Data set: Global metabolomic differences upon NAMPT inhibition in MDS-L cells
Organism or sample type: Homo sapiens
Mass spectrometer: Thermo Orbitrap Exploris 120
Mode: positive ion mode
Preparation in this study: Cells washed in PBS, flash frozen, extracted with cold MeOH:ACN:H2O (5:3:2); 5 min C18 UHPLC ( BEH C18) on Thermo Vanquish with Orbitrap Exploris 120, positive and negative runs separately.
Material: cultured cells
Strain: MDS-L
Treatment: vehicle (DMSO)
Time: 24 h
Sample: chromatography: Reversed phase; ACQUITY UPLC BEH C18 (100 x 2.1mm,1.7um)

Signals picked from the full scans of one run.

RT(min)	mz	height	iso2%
0.03	115.964	3.0e5	-
0.03	74.096	3.4e5	-
0.03	138.480	1.7e5	-
0.03	161.970	1.6e5	-
0.03	70.013	4.1e5	-
0.04	88.004	1.1e5	-
0.04	109.522	1.6e5	-
0.04	125.536	5.4e4	-
0.04	131.162	3.0e4	-
0.05	290.887	8.1e4	-
0.05	111.530	7.2e4	-
0.05	197.985	3.3e4	-
0.05	193.930	1.8e5	-
0.05	119.029	1.6e5	-
0.05	163.984	9.2e4	-
0.05	173.985	7.2e4	-
0.05	289.889	7.0e4	-
0.05	78.500	6.8e4	-
0.05	72.937	6.0e4	-
0.05	196.994	5.9e4	-
0.05	78.499	5.4e4	-
0.05	290.913	4.7e4	-
0.05	170.987	4.0e4	-
0.06	161.970	1.8e5	-
0.06	98.016	1.7e5	-
0.06	201.991	5.9e4	-
0.06	119.536	5.6e4	-
0.06	92.014	4.0e4	-
0.06	122.964	3.4e4	-
0.06	173.959	3.1e4	-
0.06	193.999	3.0e4	-
0.06	195.993	3.8e5	-
0.06	167.999	3.4e5	-
0.06	87.506	9.9e4	-
0.06	89.011	8.8e4	-
0.06	318.792	4.1e4	-
0.06	114.961	4.0e4	-
0.06	239.936	3.8e4	-
0.06	303.904	3.8e4	-
0.06	224.465	3.5e4	-
